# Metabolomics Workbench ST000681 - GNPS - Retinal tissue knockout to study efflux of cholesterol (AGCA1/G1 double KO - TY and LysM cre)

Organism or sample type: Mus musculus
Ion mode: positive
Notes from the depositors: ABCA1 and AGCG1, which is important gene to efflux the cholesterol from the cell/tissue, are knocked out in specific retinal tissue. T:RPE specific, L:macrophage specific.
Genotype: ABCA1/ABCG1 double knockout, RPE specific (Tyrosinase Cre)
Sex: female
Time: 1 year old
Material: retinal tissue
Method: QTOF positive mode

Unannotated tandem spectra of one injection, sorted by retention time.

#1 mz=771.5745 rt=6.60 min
768.5803 100
627.5323 67
760.5845 53
763.5941 51
184.0729 30
766.5465 22
625.5204 22
761.5867 5
762.5967 5
579.5352 4

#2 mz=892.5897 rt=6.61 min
834.6043 100
184.0736 19
760.5845 9
751.5662 5

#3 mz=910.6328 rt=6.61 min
834.6044 100
910.6232 16
184.0733 15
892.6391 13
751.5742 7
760.5897 6
892.5673 3

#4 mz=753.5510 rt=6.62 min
753.5543 100
612.5335 38
722.5054 11
610.5151 10
389.2967 6
388.2939 5
611.5291 5
366.2667 4
361.2810 3
722.5369 3

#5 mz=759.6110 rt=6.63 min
184.0728 100
613.5206 95
754.5398 89
753.5546 54
612.5372 24
185.0757 13
327.2909 9
611.5310 6
389.2985 5
722.5195 4

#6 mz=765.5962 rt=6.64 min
760.5812 100
765.5959 62
759.6248 60
580.5345 45
184.0728 28
624.5054 22
754.5388 18
613.5209 16
753.5539 14
185.0761 6

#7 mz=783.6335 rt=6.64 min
765.5978 100
760.5829 87
580.5350 86
765.5455 65
759.6281 52
624.5069 51
184.0725 50
724.5020 32
600.5052 21
754.5408 18

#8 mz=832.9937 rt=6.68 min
786.6017 100
184.0732 30
466.2743 5
649.5176 4
773.5115 4
810.6101 3
522.3589 3

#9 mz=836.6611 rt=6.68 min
184.0733 100
185.0757 43
186.0775 24
651.5379 18
833.9465 17
125.0000 5
786.6077 3

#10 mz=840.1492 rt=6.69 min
836.6140 100
655.5684 52
184.0734 32
185.0766 11
186.0777 5

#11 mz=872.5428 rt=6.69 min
655.5671 100
840.5790 82
836.6082 51
872.5523 40
813.4854 6
839.6185 3

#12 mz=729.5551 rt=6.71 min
579.5352 100
711.5948 76
549.5428 30
694.5389 20
588.5320 18
264.2681 17
265.2711 14
531.5338 8
548.5398 5
586.5276 4

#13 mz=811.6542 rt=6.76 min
184.0730 100
185.0754 27
809.0197 13
125.0001 6
184.9615 4
524.3723 3

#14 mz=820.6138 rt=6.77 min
811.6066 100
184.0734 68
651.5364 18
185.0765 14

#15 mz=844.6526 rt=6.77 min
811.6070 100
786.6030 80
820.5889 65
651.5349 58
184.0733 29
844.6445 23
703.5709 8

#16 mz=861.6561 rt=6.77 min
786.6005 100
184.0736 82
811.6013 59
820.5922 31
651.5375 30
844.6365 20
703.5677 9
185.0754 3

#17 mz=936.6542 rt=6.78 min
936.6484 100
860.6174 29
861.6209 28
184.0732 19
786.6030 9
811.5981 6
820.5920 3
651.5331 2
844.6484 2

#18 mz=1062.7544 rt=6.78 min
936.6505 100
860.6153 17
184.0734 16
861.6163 15
1062.7406 12

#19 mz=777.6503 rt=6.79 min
651.5364 100
777.6483 55
184.0737 20
719.5782 5

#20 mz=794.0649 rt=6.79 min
653.5410 100
652.5378 96
651.5359 31
777.6479 7

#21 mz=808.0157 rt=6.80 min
653.5439 100
652.5403 46
794.5621 13
651.5344 10

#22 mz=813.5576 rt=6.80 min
810.6053 100
184.0739 66
185.0761 10
186.0776 5

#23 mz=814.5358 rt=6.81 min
814.5436 100
673.5195 18
184.0740 12
771.4976 11
810.6050 4
185.0768 3
651.5334 3
186.0781 2
629.5496 2
164.0085 1

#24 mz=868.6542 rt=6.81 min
810.6030 100
814.5425 58
868.6541 24
184.0736 16
673.5179 13
771.4927 8
727.5618 6

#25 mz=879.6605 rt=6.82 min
810.6036 100
792.5544 27
651.5360 25
868.6508 22
879.6516 21
814.5411 10
184.0736 9
814.6264 4
727.5718 4

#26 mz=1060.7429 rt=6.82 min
1060.7405 100
810.6012 27
651.5332 23
792.5563 21
879.6584 9
184.0738 7
868.6558 4
879.5784 3
814.5386 2
814.6118 1

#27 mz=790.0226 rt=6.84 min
720.5913 100
184.0735 39
605.5531 5
649.5195 3

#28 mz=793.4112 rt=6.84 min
652.5374 100
651.5344 55
654.0129 11
654.4048 10
654.2207 10
653.6120 9
654.5967 8
650.4635 5
341.3055 5
342.3093 5

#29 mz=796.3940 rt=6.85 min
652.5401 100
655.5511 60
607.5681 40
653.5429 20
654.5473 15
651.5368 14
627.5374 12
341.3044 4
779.5837 3

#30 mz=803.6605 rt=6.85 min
796.5794 100
745.5961 97
655.5502 68
607.5663 43
803.6490 39
184.0734 24
653.5389 23
654.5462 14
652.5381 12
627.5366 12

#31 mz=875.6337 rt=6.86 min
745.5963 100
651.5339 88
796.5746 31
803.6487 29
875.6277 23
655.5526 15
184.0739 13
774.5471 12
744.5954 10
607.5677 10

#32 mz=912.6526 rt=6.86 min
912.6500 100
651.5336 52
745.5961 23
184.0729 16
875.6329 13
803.6536 8
796.5790 7
774.5509 6
744.5880 4
655.5485 4

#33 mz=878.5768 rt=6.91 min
848.6187 100
878.5701 21
184.0722 16

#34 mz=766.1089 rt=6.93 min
627.5376 100
546.5248 31
262.2527 18
707.4968 16
341.3040 14
625.5235 5
528.5132 4
564.5372 4

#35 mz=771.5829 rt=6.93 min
627.5371 100
771.5740 91
630.5463 56
341.3063 25
628.5414 12
629.5425 10
184.0732 5

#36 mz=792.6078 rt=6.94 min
651.5347 100
776.6003 11
774.6046 9
734.5708 3

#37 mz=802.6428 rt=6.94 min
651.5391 100
744.5937 50
792.5593 35
184.0732 9
413.3064 4

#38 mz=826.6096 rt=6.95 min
744.5960 100
651.5361 59
802.6041 53
792.5546 28
826.6089 26
184.0735 17
413.3097 8
627.5338 7
768.5595 7
390.2735 4

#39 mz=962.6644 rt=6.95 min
962.6703 100
744.5961 25
651.5373 15
802.6084 15
184.0727 14
826.6177 11
792.5620 6
627.5370 5
768.5620 5
413.3061 2

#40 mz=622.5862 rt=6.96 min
586.5169 100
622.5865 69
59.0624 20

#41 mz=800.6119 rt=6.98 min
800.6151 100
790.5403 69
184.0724 22
649.5164 13
734.5721 8
605.5503 7
747.4972 6
738.5449 4

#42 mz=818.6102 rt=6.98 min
818.6201 100
800.6182 91
760.5922 77
184.0725 34
790.5350 20
677.5453 15
762.5923 11
633.5808 6
790.6328 4
800.5405 4

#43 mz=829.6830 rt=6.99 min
818.6168 100
760.5867 72
800.6187 27
829.6796 20
184.0723 20
771.6133 18
677.5517 15
762.5917 12
790.5352 5
633.5826 5

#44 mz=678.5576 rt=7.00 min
676.5301 100
313.2738 60
537.5236 59
661.4371 39
364.2605 30
535.5076 17
285.2427 9
314.2781 7
392.2933 5
605.3815 4

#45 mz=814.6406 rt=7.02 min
184.0729 100
762.6040 71
185.0757 10
629.5487 8
186.0769 4
124.9991 4
524.3707 3

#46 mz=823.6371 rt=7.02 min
814.6251 100
823.6378 15
765.6096 15
184.0728 13
762.6046 6
814.5394 5
629.5494 4
185.0755 3

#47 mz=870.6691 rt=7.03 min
762.6018 100
814.6249 45
765.6089 15
823.6417 14
812.6167 13
184.0733 13
845.5864 7
845.6741 6
704.5738 5
785.5847 3

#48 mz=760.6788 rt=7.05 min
184.0729 100
753.5666 37
185.0759 17
390.3092 11
702.5447 9
389.3081 7
612.5450 5
742.6312 5
364.2616 5
758.2090 4

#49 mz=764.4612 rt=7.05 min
184.0729 100
185.0756 38
186.0774 20
760.6390 15
762.1756 9
124.9998 4
579.5352 3

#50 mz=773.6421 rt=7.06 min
629.5506 100
770.5770 60
762.6024 15
764.6091 11
184.0727 9
763.6034 4

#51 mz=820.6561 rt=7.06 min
762.6022 100
820.6478 34
794.6060 18
184.0735 15
653.5499 7
629.5513 4
770.5692 4

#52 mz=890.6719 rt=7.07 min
862.6384 100
838.6351 33
762.5994 29
184.0736 22
890.6605 8
820.6476 6
834.6163 4

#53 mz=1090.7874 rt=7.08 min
1090.7869 100
862.6340 29
838.6245 10
762.5935 9
184.0732 8
890.6678 4
834.6047 3
820.6293 1

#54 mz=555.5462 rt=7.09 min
537.5342 100
265.2718 35
266.2739 29
555.5458 21
264.2681 15
267.2769 10
519.5247 8
535.5283 8
284.2854 4
283.2829 4

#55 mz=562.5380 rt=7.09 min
537.5319 100
265.2717 31
266.2750 24
555.5437 19
264.2674 12
562.5417 11
519.5236 9
535.5272 8
267.2752 7
195.1206 5

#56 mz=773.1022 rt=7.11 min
760.6204 100
184.0730 24
632.5626 9
759.6390 5
762.6060 4
631.5583 4

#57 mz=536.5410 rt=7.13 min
265.2715 100
264.2686 55
266.2761 51
518.5174 17
283.2822 13
284.2859 10
253.2716 9
282.2728 5
252.2684 5
254.2786 5

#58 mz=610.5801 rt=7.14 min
574.5168 100
536.5310 38
265.2710 12
264.2687 6
266.2752 6
518.5285 3

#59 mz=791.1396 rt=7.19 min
184.0738 100
637.5594 52
185.0769 35
186.0784 23
778.5812 22
387.2913 6
789.1034 4

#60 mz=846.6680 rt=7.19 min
788.6182 100
846.6731 23
184.0737 16
791.6301 15
790.6278 5

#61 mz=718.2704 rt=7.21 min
279.1142 100
605.3146 66
223.0513 51
271.2054 33
297.1237 20
335.1763 19
343.0861 19
215.1418 17
241.0614 13
361.0963 13

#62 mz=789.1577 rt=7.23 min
184.0726 100
185.0752 21
787.1049 9
124.9996 5
785.6542 5

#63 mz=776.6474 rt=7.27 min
761.6044 100
184.0726 54
385.2733 34
392.2914 19
635.5411 12
752.5573 11
733.5135 9

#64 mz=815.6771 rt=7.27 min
184.0728 100
776.5993 45
185.0759 24
813.0390 10
761.6096 7
385.2755 7
733.5146 4
635.5461 4
392.2939 3

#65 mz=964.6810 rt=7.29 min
964.6797 100
864.6488 32
184.0728 13

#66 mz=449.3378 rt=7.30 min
301.1405 100
59.0626 90
449.3387 20
366.2643 16

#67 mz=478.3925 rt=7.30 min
301.1420 100
88.1128 54
449.3390 42
366.2685 17
449.4820 7
366.2488 5
449.4180 3

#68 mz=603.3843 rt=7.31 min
523.4714 100
313.2745 49
285.2418 48
301.1394 20
558.5153 18
449.3406 7
541.4845 6
478.3842 4
558.4407 4
541.4160 4

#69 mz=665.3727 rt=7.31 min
523.4677 100
313.2739 45
285.2430 34
623.3250 29
301.1415 20
558.5118 18
665.3776 18
605.3123 14
567.2656 11
449.3334 6

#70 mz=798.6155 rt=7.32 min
655.5663 100
657.5723 68
796.5895 11
656.5699 9

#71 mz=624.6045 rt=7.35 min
624.6036 100
264.2687 49
59.0628 23
548.5405 17
282.2791 9
252.2685 6
530.5288 3
566.5528 2

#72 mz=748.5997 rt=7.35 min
748.5906 100
607.5577 74
313.2741 36
658.5418 20
606.5559 10
385.2744 9
184.0727 9
641.5081 7
605.5527 7
623.5035 6

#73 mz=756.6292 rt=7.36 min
748.5934 100
607.5582 98
738.6259 27
615.5616 23
576.5682 13
364.2895 12
606.5547 12
605.5534 9
264.2678 8
658.5421 7

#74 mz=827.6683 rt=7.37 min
827.6605 100
773.6284 56
632.5709 46
768.5882 15
644.5922 11
756.5776 7
184.0732 4
631.5588 3
197.0805 2

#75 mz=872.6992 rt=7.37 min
827.6602 100
814.6316 26
768.5882 21
773.6191 19
644.5954 13
632.5723 11
827.5789 10
184.0727 3

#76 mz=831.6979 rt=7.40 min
679.5688 100
820.5868 95
831.6967 82
663.4952 42
184.0728 28
762.6017 19
799.6647 5
799.5765 4

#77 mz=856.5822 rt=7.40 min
831.6977 100
820.5806 63
679.5665 55
856.5849 43
184.0734 30
663.5015 23
762.6020 11
797.5031 4
673.5208 3

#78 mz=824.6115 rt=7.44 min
824.6169 100
804.5966 87
413.3054 25
683.5838 12
392.2921 11
663.5706 9
765.5427 7
748.5276 6
641.5488 4
184.0734 4

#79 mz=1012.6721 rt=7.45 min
1012.6772 100
844.5900 57
824.6147 39
788.6189 9
804.5952 9
953.6084 8
829.6140 6
703.5670 4
765.5419 4
683.5844 4

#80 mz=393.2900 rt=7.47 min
150.0255 100
149.0222 97
366.2621 69
151.0269 61
168.0360 19
169.0385 18
71.0862 12
279.1006 11
167.0340 10
366.2023 10

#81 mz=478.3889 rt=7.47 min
413.2668 100
88.1127 65
478.3914 16
366.2616 7
301.1407 6
393.2962 5
149.0254 5
150.0264 5

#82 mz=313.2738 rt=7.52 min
301.1415 100
149.0230 32
313.2749 12
91.0549 6

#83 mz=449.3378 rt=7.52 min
149.0236 100
59.0632 26
391.2844 25
449.3417 9
167.0333 8
279.1588 7
301.1434 3

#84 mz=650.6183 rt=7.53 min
650.6197 100
614.5503 73
617.5163 65
59.0628 29
574.5588 17
313.2728 15
287.2376 10
269.2292 4
599.5075 4
592.5731 3

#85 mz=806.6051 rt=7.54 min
704.5625 100
313.2744 91
392.2945 38
563.5422 23
665.5831 13
184.0731 11
748.6205 7
750.5449 6
609.5272 6
307.3001 5

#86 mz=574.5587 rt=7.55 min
574.5513 100
262.2521 60
279.1585 27
149.0238 14
205.0842 9
280.2639 8
396.2601 7
250.2528 5
556.5390 5
379.2407 2

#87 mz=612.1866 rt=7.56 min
575.5035 100
313.2747 75
337.2733 66
610.5421 63
574.5554 44
612.1841 17
262.2534 15
577.5082 7
263.2349 6
279.1594 5

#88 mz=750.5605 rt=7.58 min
750.5566 100
721.5074 23
88.1127 10
685.4345 5
726.5403 4
748.1664 1
683.4970 1

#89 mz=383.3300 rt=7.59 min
383.3332 100
301.1410 42
135.1241 3
59.0616 3
115.0704 2
163.1488 2
119.0860 2

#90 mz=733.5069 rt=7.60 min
565.5580 100
706.5739 79
685.4359 76
592.5765 16
701.4134 7
701.5856 5
71.0619 3

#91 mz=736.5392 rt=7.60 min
565.5548 100
706.5703 80
685.4329 72
733.5919 55
592.5750 30
733.5107 23
184.0736 9
74.0986 7
340.2947 5
701.4026 4

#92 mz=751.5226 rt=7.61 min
736.5592 100
706.5677 60
565.5529 56
88.1125 55
685.4294 52
733.5838 40
592.5756 16
733.5038 10
89.1159 8
184.0730 8

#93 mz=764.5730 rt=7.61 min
751.5629 100
764.5778 73
736.5558 11
579.5347 8
102.1275 7
663.4525 5
565.5558 5
706.5717 5
685.4373 5
623.5049 4

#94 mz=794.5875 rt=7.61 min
764.5815 100
751.5629 88
579.5349 14
736.5593 11
132.1378 10
663.4550 7
653.5376 7
623.5038 7
184.0729 7
706.5765 6

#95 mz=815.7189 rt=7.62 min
809.6522 100
184.0728 31
750.5809 28
802.5779 18
626.5875 16
185.0759 8

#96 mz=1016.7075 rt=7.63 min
1016.7193 100
790.6341 75
848.6512 35
651.5345 35
815.6913 26
792.5526 18
184.0732 16
809.6558 6

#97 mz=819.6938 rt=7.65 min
812.6162 100
184.0729 19
753.5418 16
629.5478 10
790.6360 6
761.5908 6
627.5363 4
607.5660 3

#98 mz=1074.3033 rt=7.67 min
835.6576 100
837.6648 96
652.5405 37
837.5515 29
1074.3186 18
776.5947 17
778.6008 13
1016.7252 6
654.6124 6
838.6332 6

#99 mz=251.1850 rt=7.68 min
59.0510 100
149.0191 100
222.9095 28
149.0605 25
227.1915 25
117.0943 13
57.0329 13
168.0617 11
167.1590 11

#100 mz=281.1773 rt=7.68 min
151.0279 100
150.0265 86
149.0226 64
207.0920 18
205.0879 5
121.0290 5
206.0898 5
122.0328 4
123.0356 4
